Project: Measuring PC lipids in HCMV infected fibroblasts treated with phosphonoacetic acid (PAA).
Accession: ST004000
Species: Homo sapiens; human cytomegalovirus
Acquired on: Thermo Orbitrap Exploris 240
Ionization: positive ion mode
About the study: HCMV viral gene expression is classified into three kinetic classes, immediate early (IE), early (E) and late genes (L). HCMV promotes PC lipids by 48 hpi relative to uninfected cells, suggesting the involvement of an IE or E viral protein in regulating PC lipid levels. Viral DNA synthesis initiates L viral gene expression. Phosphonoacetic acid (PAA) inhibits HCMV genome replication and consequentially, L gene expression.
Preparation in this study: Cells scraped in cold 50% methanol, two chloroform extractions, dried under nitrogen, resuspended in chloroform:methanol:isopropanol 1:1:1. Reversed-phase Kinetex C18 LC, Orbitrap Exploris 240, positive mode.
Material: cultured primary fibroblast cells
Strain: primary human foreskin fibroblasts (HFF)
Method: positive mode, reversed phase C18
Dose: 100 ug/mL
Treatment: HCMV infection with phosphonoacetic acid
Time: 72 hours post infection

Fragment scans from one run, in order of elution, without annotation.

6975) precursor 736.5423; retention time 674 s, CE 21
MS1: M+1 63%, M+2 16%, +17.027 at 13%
93.8651  31
407.1818  26
436.7006  29
465.0482  31
495.2633  36
551.3278  79
607.3907  121
622.7828  26
663.4532  115
736.5425  999

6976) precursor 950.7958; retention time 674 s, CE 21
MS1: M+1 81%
283.9901  47
705.6848  42
938.8864  57
950.7954  999

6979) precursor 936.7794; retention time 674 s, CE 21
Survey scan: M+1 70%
119.0575  40
262.1667  40
302.2804  34
304.2972  34
322.7292  37
468.3690  36
510.2822  34
859.2612  37
936.7794  999

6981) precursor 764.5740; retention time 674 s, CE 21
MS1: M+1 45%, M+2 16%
102.1277  999
607.3925  18
663.4535  10
764.5743  380

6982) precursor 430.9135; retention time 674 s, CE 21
60.0808  83
64.9775  160
98.9843  55
110.0564  28
130.9243  34
131.9350  31
158.9640  999
202.0899  58
235.9789  35
430.9163  184

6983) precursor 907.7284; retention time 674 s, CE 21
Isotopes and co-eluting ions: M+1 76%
109.1169  33
168.9607  32
189.9696  34
258.9759  35
308.8016  33
335.8344  35
355.0700  41
359.0277  44
429.0894  65
778.7786  33
907.7289  999

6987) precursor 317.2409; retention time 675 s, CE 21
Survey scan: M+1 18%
71.9201  124
102.1276  999
109.1210  120
131.0108  111
142.0785  110
156.0338  112
299.1634  161

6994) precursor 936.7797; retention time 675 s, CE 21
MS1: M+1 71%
122.9470  836
130.8804  804
139.5199  784
171.7396  999
224.6242  787
444.1902  901

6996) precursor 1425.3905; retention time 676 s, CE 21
149.0449  608
221.0842  992
222.0852  218
225.0429  536
239.0952  410
281.0515  548
295.1035  175
299.0614  670
300.0620  180
341.0166  215
355.0697  999
356.0707  358
357.0668  216
359.0287  511
415.0378  228
429.0887  485
430.0897  230
1425.3879  242

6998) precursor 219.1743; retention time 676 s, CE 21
193.7960  20
214.8740  19
219.1744  999

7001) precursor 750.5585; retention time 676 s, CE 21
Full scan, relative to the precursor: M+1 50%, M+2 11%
88.1120  999
607.3917  13
663.4520  20
750.5586  543

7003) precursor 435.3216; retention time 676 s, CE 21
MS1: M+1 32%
62.2717  227
64.3075  232
65.8271  230
70.4829  236
100.2156  236
108.2085  224
111.2080  308
112.9509  232
177.3511  252
323.2066  270
435.3254  999

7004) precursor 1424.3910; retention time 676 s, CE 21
149.0450  106
221.0845  223
225.0428  117
239.0949  98
281.0510  127
285.0100  49
295.1033  42
299.0616  200
341.0181  85
355.0700  301
359.0284  155
369.1206  23
400.9857  20
415.0368  56
429.0883  188
503.1071  39
1407.3702  29
1424.3903  999

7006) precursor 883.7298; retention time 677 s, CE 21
94.0041  348
197.0810  934
198.0851  621
214.9012  446
245.8858  354
498.5186  382
816.1229  375
883.7365  999

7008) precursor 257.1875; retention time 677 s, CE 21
121.9465  11
188.1841  12
194.0107  11
195.0124  42
196.0054  13
257.1874  999

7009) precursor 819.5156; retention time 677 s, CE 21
107.0980  495
156.1386  665
156.1746  999
269.1442  494
297.0796  475
314.2839  575
402.4460  554
429.2408  625
549.4858  901
550.4915  621

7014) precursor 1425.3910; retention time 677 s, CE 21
149.0448  549
202.0665  343
221.0843  999
222.0858  336
223.0812  342
225.0430  305
226.0432  301
239.0948  393
281.0511  367
299.0614  776
300.0612  305
355.0694  733
356.0702  585
357.0695  560
361.0273  303
429.0883  301
430.0881  466
431.0862  299

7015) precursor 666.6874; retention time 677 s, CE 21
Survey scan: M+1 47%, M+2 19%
102.1277  999
114.0220  66
340.0826  55
388.1543  66
498.2771  67
565.5637  210
625.1288  74
666.6865  204

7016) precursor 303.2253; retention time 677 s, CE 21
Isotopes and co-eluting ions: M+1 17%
60.9080  91
102.1277  999
140.9808  105
141.0342  85
141.0729  105
218.8194  117
299.8165  97

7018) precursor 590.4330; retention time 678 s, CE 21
77.8948  189
102.1277  999
135.0391  171
142.1854  199
186.9458  177
213.8082  195
216.1921  181
585.0233  191
590.4317  306

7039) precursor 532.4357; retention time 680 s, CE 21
75.8888  301
91.0709  298
142.1225  999
188.0264  283
194.0704  303
208.8598  317
376.3463  327
429.8032  278
471.7415  266

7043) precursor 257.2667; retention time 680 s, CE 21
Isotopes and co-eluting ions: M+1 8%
121.0574  8
193.8958  10
195.0129  27
196.0054  15
257.2668  999

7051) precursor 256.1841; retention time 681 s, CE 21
125.1073  7
194.0093  46
256.1839  999

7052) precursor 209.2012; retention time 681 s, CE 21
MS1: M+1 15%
149.0233  43
167.0339  6
209.2011  999

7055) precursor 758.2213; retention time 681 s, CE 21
149.0451  61
167.0555  40
184.0733  103
189.7723  21
218.0693  22
221.0845  56
225.0426  32
239.0951  55
281.0506  161
299.0619  280
341.0185  56
355.0699  119
359.0282  136
415.0374  103
429.0893  133
503.1072  105
567.4589  25
758.2216  999

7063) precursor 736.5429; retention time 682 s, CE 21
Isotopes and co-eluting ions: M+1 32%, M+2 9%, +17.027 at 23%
117.9975  34
118.8466  26
128.9945  27
169.9847  27
179.1239  28
214.7840  31
325.1421  29
495.2645  64
538.4720  32
551.3273  93
607.3933  139
648.8544  31
663.4553  113
736.5422  999

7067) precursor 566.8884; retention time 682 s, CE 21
81.9638  353
158.9639  732
267.1044  332
282.2795  783
283.2824  955
299.3051  447
300.3091  500
309.3263  483
310.3098  443
310.3300  512
311.3140  999
327.3361  767
328.3401  804
347.0165  334
430.9141  617

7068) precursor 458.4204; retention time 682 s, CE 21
51.0683  999
89.1117  895
114.9761  919
373.0253  919

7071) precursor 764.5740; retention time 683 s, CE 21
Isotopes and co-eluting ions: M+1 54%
102.1276  999
607.3911  12
663.4518  14
764.5737  388

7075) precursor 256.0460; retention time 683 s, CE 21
88.0757  82
125.1073  79
194.0092  650
256.0461  999
